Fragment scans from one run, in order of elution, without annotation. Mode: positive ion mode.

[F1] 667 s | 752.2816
525.3526 = 100.0
496.3322 = 88.5
583.3960 = 87.1
554.3748 = 84.5
467.3094 = 81.9
438.2906 = 81.4
612.4155 = 76.9
737.5038 = 72.5
409.2684 = 71.0
563.3782 = 68.6
621.4212 = 68.1
679.4628 = 66.6
505.3377 = 66.2
447.2945 = 66.0
389.2520 = 62.7
641.4352 = 60.7
554.8754 = 60.6
670.4594 = 57.2
175.1336 = 53.8
496.8336 = 52.8
583.8950 = 52.0
699.4767 = 47.5
233.1759 = 47.1
641.9410 = 46.2
186.1238 = 45.8
612.9156 = 44.8
380.2474 = 43.2
117.0915 = 41.5

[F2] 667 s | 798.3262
175.1336 = 100.0
753.2704 = 64.8
117.0903 = 52.7
233.1736 = 50.4
753.5225 = 44.7
641.9406 = 35.5
795.5503 = 30.1
409.2733 = 29.9
554.3790 = 28.7
496.3401 = 27.8
389.2511 = 26.8
737.5000 = 26.6
612.9149 = 26.1
583.3981 = 25.4
447.2967 = 23.7
533.3474 = 22.8
563.3720 = 22.6
641.4333 = 22.5
753.7689 = 21.4
115.0764 = 20.2
679.4705 = 20.2
291.2142 = 19.6
505.3362 = 19.6
186.1275 = 19.4
496.8270 = 19.4
621.4232 = 19.3
415.9382 = 18.9
695.4471 = 18.1

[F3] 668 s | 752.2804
554.3738 = 100.0
467.3103 = 95.3
525.3509 = 91.2
496.3302 = 82.8
737.5076 = 82.5
438.2901 = 82.3
583.3931 = 78.6
409.2688 = 72.5
447.2954 = 72.0
505.3364 = 71.6
679.4631 = 71.5
612.4142 = 71.2
621.4219 = 69.5
563.3793 = 67.2
641.4374 = 66.9
670.4564 = 58.1
389.2526 = 53.5
496.8324 = 52.7
117.0910 = 51.7
554.8751 = 51.4
525.8533 = 48.9
583.8937 = 48.1
186.1247 = 47.8
380.2462 = 47.5
233.1759 = 47.3
641.9398 = 44.9
612.9185 = 44.8
467.8130 = 44.6

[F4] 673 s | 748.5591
175.1328 = 100.0
117.0908 = 98.1
505.3363 = 89.0
447.2925 = 87.0
621.4208 = 86.6
737.5032 = 85.9
563.3766 = 83.7
496.3305 = 83.6
679.4611 = 76.8
233.1757 = 74.4
389.2522 = 70.7
525.3503 = 69.7
409.2668 = 69.3
467.3082 = 69.1
438.2878 = 65.8
554.3694 = 65.7
583.3939 = 55.8
186.1239 = 52.6
641.4337 = 49.0
612.4141 = 47.2
380.2475 = 45.2
583.8953 = 44.2
554.8734 = 44.2
496.8322 = 41.2
670.9612 = 38.7
525.8524 = 37.4
157.1208 = 37.2
670.4516 = 35.7

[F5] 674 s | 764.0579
447.2934 = 100.0
175.1310 = 75.6
563.3757 = 70.9
117.0904 = 70.2
505.3374 = 68.7
438.2948 = 65.4
737.5003 = 64.6
467.3154 = 53.5
496.3292 = 49.4
389.2514 = 45.0
612.4129 = 43.9
233.1787 = 42.5
525.8471 = 41.8
728.4940 = 41.1
641.4337 = 39.8
313.2009 = 38.1
670.9590 = 38.1
554.3685 = 37.3
679.4592 = 36.9
409.2636 = 35.8
157.1200 = 34.9
583.3907 = 33.8
621.4148 = 33.1
291.2206 = 32.7
331.2044 = 32.5
115.0773 = 31.6
670.4570 = 30.0
641.9330 = 28.1

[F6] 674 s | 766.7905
753.5175 = 100.0
764.0187 = 83.7
764.2696 = 82.9
764.5249 = 75.8
753.2693 = 66.9
563.3820 = 56.6
233.1754 = 55.0
505.3354 = 53.8
641.4363 = 50.1
753.7673 = 48.4
737.5067 = 47.5
583.3931 = 46.0
175.1341 = 44.6
679.4643 = 43.3
525.3520 = 38.5
117.0896 = 37.0
612.4132 = 37.0
496.3358 = 35.2
438.2910 = 32.2
753.0145 = 32.0
525.8519 = 31.4
621.4191 = 30.9
389.2476 = 30.7
554.3718 = 30.5
765.0264 = 29.5
729.0045 = 27.5
583.8992 = 27.3
115.0749 = 26.7

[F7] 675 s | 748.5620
737.5028 = 100.0
505.3372 = 93.8
175.1338 = 89.0
447.2936 = 87.1
621.4199 = 83.8
525.3513 = 82.3
563.3783 = 79.9
679.4610 = 79.8
467.3105 = 78.1
233.1756 = 74.1
117.0911 = 71.8
554.3725 = 70.7
438.2876 = 67.0
496.3320 = 65.5
389.2525 = 65.0
409.2681 = 62.6
583.3949 = 62.3
612.4151 = 55.8
641.4352 = 53.8
186.1238 = 50.5
291.2161 = 46.1
525.8543 = 44.1
496.8333 = 40.9
554.8741 = 40.3
670.4567 = 37.6
699.4798 = 37.1
738.5043 = 36.6
467.8102 = 36.3

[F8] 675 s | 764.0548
505.3358 = 100.0
737.5045 = 97.9
563.3829 = 91.8
117.0903 = 91.1
612.4140 = 90.3
679.4603 = 84.3
175.1328 = 83.6
447.2903 = 80.6
641.4365 = 76.9
621.4197 = 69.6
291.2180 = 65.7
389.2511 = 64.6
438.2862 = 64.1
233.1747 = 64.0
583.3853 = 62.9
525.3506 = 62.0
738.5115 = 59.8
115.0755 = 58.8
554.3724 = 56.4
487.3296 = 54.7
641.9301 = 54.1
496.3276 = 51.6
583.8976 = 50.9
186.1226 = 49.4
467.3094 = 49.2
380.2457 = 48.7
445.2752 = 48.2
506.3398 = 47.4

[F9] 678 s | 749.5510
447.2936 = 100.0
505.3366 = 97.5
679.4629 = 82.8
525.3513 = 80.5
563.3776 = 79.7
554.3732 = 79.4
438.2898 = 79.1
737.5037 = 77.5
233.1766 = 77.0
583.3947 = 75.0
621.4201 = 73.2
175.1335 = 71.1
467.3098 = 70.8
117.0912 = 68.2
496.3303 = 68.1
612.4138 = 64.9
641.4386 = 64.9
409.2681 = 64.1
389.2530 = 56.5
186.1241 = 55.0
670.4595 = 52.0
554.8743 = 48.3
612.9175 = 48.0
525.8522 = 46.8
641.9363 = 43.3
467.8112 = 41.6
380.2461 = 41.4
583.8964 = 39.1

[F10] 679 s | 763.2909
175.1340 = 100.0
737.5056 = 81.9
233.1778 = 68.3
679.4610 = 64.7
389.2543 = 56.0
505.3350 = 52.0
554.3705 = 50.1
641.4395 = 49.1
563.3751 = 46.4
467.3102 = 45.7
447.2917 = 44.4
117.0900 = 40.5
157.1229 = 40.3
496.3325 = 39.6
429.2824 = 39.5
438.2873 = 34.4
525.3566 = 33.0
380.2489 = 31.2
670.4567 = 30.7
641.9390 = 30.1
115.0753 = 29.6
621.4254 = 26.7
612.4119 = 26.3
561.3694 = 26.1
409.2657 = 26.0
554.8824 = 25.9
313.1978 = 25.5
438.7910 = 24.8

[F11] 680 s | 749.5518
737.5038 = 100.0
505.3384 = 99.0
525.3524 = 92.5
175.1336 = 87.1
496.3317 = 86.6
233.1751 = 84.8
563.3788 = 84.3
467.3105 = 79.8
447.2948 = 77.9
679.4619 = 72.8
621.4221 = 71.8
409.2679 = 70.4
554.3734 = 69.9
389.2524 = 66.8
117.0914 = 66.2
641.4352 = 66.1
438.2892 = 65.6
525.8530 = 57.5
612.4136 = 57.0
583.3942 = 55.0
554.8748 = 54.1
670.4554 = 48.5
583.8967 = 43.9
380.2467 = 43.3
186.1243 = 43.3
738.5086 = 38.4
612.9167 = 37.6
496.8336 = 37.4

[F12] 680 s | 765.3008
175.1345 = 100.0
233.1747 = 99.1
117.0908 = 87.4
447.2935 = 83.2
737.5029 = 78.3
621.4230 = 75.4
505.3347 = 75.2
496.3276 = 75.0
563.3806 = 68.3
389.2539 = 65.7
467.3077 = 64.8
525.3528 = 64.0
612.4094 = 63.8
679.4619 = 59.9
554.3738 = 52.7
438.2917 = 52.4
612.9161 = 51.1
670.4558 = 49.2
291.2157 = 47.5
380.2447 = 46.3
186.1264 = 45.8
115.0746 = 44.2
757.5163 = 43.6
496.8327 = 43.6
641.9413 = 43.5
699.4832 = 42.0
583.3940 = 41.9
583.8966 = 40.9

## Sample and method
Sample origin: Mus musculus
Mass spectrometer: impact
This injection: extract: methanol-water (1:1); health: healthy; material: caecum tissue; method: C18 RP-UHPLC, Bruker Maxis Impact, positive ESI
Title: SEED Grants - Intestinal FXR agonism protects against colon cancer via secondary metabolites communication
